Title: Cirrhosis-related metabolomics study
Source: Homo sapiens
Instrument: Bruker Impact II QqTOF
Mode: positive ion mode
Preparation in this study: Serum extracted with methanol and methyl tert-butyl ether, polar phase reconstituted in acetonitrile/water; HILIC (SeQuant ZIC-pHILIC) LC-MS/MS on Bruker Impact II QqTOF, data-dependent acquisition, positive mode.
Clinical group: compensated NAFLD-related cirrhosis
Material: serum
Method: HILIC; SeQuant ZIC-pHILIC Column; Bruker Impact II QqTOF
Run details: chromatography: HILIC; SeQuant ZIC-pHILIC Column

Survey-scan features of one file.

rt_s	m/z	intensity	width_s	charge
626	126.027	2.6e4	15	-
632	176.109	1.3e5	12	1
632	133.066	1.1e5	12	1
632	159.082	9.4e4	12	1
632	87.059	1.3e4	12	-
632	113.076	7.3e3	12	-
632	116.039	6.4e3	12	-
635	148.066	2.8e5	12	1
635	102.059	2.5e4	12	-
635	155.048	5.9e3	17	-
635	162.082	5.2e3	12	-
635	88.043	4.4e3	20	-
635	170.048	3.6e3	12	-
635	116.076	3.6e3	20	-
638	106.054	5.4e4	15	1
638	223.099	8.6e3	15	-
638	212.102	8.3e3	20	-
638	177.093	5.8e3	15	-
638	128.037	3.6e3	15	-
641	276.126	4.9e4	12	-
641	287.658	8.0e3	9	2
641	294.162	6.4e3	17	1
641	278.652	5.3e3	9	-
641	262.135	5.0e3	17	1
641	288.082	3.7e3	11	-
644	280.147	1.1e4	18	1
644	574.303	5.9e3	13	1
644	205.088	3.4e3	11	-
644	117.118	3.2e3	21	-
646	134.050	1.1e4	12	1
646	263.092	3.1e3	10	-
656	203.059	6.9e3	11	1
656	198.103	2.8e3	11	-
656	383.124	3.5e3	8	-
658	309.137	9.0e3	34	-
723	241.038	1.1e4	12	1
760	170.098	1.8e4	43	-
767	133.033	2.7e4	10	-
767	310.200	3.0e3	13	-
775	315.239	3.1e3	17	-
781	156.082	2.6e4	69	-
782	170.098	1.7e4	31	1
782	110.076	4.3e3	64	-
808	178.065	2.8e3	63	-
869	203.157	8.5e3	23	-
874	189.166	5.1e3	19	1
886	175.150	3.2e3	12	-
896	83.026	2.7e3	130	-
922	161.134	1.1e4	15	1
946	309.173	5.6e3	23	-
959	295.157	3.5e3	11	1
968	129.107	5.5e3	15	-
968	147.118	2.5e5	17	-
968	130.091	8.2e4	17	-
968	169.101	5.1e3	20	-
970	84.085	8.2e3	17	-
973	148.122	1.6e4	18	-
973	293.225	7.2e3	19	1
973	131.095	5.5e3	19	-
978	118.091	6.2e3	383	1
994	115.091	1.1e4	18	-
995	133.102	7.4e4	19	1
996	116.076	4.1e4	19	1
997	265.194	4.7e3	15	1
997	189.141	4.3e3	21	-
997	70.069	3.9e3	16	-
1000	155.085	2.9e3	20	-
1018	83.026	3.2e3	19	-
1023	175.125	3.3e4	19	1
1026	486.985	4.4e3	14	-
1026	650.992	3.9e3	12	-
1026	568.990	3.6e3	14	-
1028	197.107	7.9e3	17	1
1028	732.994	3.1e3	12	-
1032	219.089	7.9e3	18	-
1032	788.014	3.6e3	51	2
1032	706.010	3.1e3	51	2
1035	870.018	2.8e3	54	-
1038	81.035	1.5e4	69	-
1038	90.981	5.1e3	62	-
1038	502.004	4.0e3	57	-
1038	830.018	2.7e3	54	-
1041	104.997	8.9e5	51	1
1041	583.004	1.8e4	60	1
1041	418.997	1.6e4	60	1
1041	747.011	1.3e4	57	1
1041	172.985	9.7e3	60	-
1041	877.024	8.0e3	45	-
1044	754.020	1.1e4	48	-
1044	336.993	3.7e3	60	-
1044	672.517	3.0e3	48	2
1047	187.001	7.4e5	42	1
1047	254.990	3.0e4	51	1
1047	761.529	1.2e4	36	1
1047	795.021	1.1e4	45	2
1047	884.535	9.5e3	33	1
1047	754.522	4.7e3	48	2
1047	713.519	3.9e3	48	2
1047	967.038	2.9e3	27	-
1050	269.005	1.1e6	39	1
1050	515.016	4.0e5	39	1
1050	433.012	3.7e5	42	1
1050	597.020	2.1e5	42	1
1050	351.009	1.3e5	42	-
1050	720.026	2.8e4	36	1
1050	802.029	2.8e4	36	2
1050	638.022	2.0e4	36	1
1050	843.533	1.2e4	36	2
1050	679.526	9.2e3	36	1
1050	918.027	6.8e3	42	2
1050	123.008	5.3e3	54	-
1050	353.013	3.3e3	36	1
1050	897.701	2.7e3	30	1
1053	679.023	1.3e5	42	1
1053	761.027	9.8e4	36	1
1053	843.031	7.2e4	36	1
1053	925.035	3.2e4	33	1
1053	501.000	2.5e4	60	-
1053	884.033	1.9e4	36	1
1053	665.007	1.5e4	60	-
1053	720.528	1.2e4	36	2
1053	829.014	1.2e4	54	-
1053	966.038	1.1e4	33	2
1053	713.018	1.0e4	48	-
1053	925.537	7.4e3	33	2
1053	959.029	6.6e3	39	1
1053	1000.030	5.0e3	39	1
1053	836.525	4.8e3	42	1
1053	877.527	4.7e3	42	1
1053	959.529	3.3e3	42	2
1053	1000.533	2.9e3	39	1
1056	836.023	9.9e3	45	1
1056	638.523	7.2e3	36	2
1056	911.018	5.5e3	51	1
1056	993.022	4.7e3	48	1
1056	597.522	3.5e3	36	1
1059	352.012	1.1e4	42	-
1059	187.016	9.9e3	27	-
1059	672.016	7.5e3	48	-
1059	631.014	5.8e3	48	1
1059	107.001	4.2e3	54	-
1062	666.010	2.9e3	57	1
1077	728.011	3.2e3	12	-
1077	769.015	2.8e3	12	-
1080	694.998	1.2e4	20	1
1080	859.002	5.2e3	18	1
1080	941.009	2.9e3	18	1
1083	284.979	5.0e4	26	1
1083	202.976	3.9e4	26	1
1083	530.990	3.1e4	20	1
1083	448.987	2.8e4	23	1
1083	612.994	1.9e4	23	1
1083	366.983	1.3e4	26	1
1083	777.000	9.0e3	18	1
1083	680.982	5.0e3	21	1
1083	844.989	3.4e3	18	1
1085	120.971	5.2e4	29	1
1085	516.974	8.0e3	26	1
1085	434.971	5.4e3	26	1
1085	598.977	5.3e3	23	1
1085	270.964	4.8e3	35	-
1085	762.986	4.6e3	20	1
1085	792.974	4.0e3	21	1
1088	300.953	1.5e4	29	-
1088	546.964	1.4e4	23	1
1088	464.961	1.2e4	26	1
1088	628.968	8.6e3	20	1
1088	710.972	5.5e3	23	1
1088	778.961	3.3e3	20	-
1091	382.957	6.7e3	29	1
1091	644.942	4.1e3	23	1
1091	614.955	4.0e3	26	1
1091	696.958	3.6e3	20	1
1091	726.945	2.7e3	20	1
1094	562.938	6.0e3	23	1
1094	450.945	4.2e3	26	1
1094	614.950	4.0e3	26	1
1097	218.950	1.5e4	32	1
1097	532.948	5.8e3	26	-
1097	548.923	3.9e3	23	1
1097	630.926	2.9e3	23	1
1100	136.945	6.1e4	33	1
1100	480.935	5.4e3	23	-
1100	286.938	3.6e3	28	-
1100	398.931	3.1e3	30	-
1103	316.927	5.4e3	27	-
1103	234.923	3.5e3	22	-
1103	466.920	2.7e3	27	-
1103	302.912	2.6e3	20	-
1109	122.929	5.5e3	29	-
1490	118.091	3.9e3	422	-
1522	83.026	6.5e3	485	-
1652	250.184	2.7e3	45	-
1661	228.202	7.5e3	68	-
1770	73.069	3.3e3	80	-
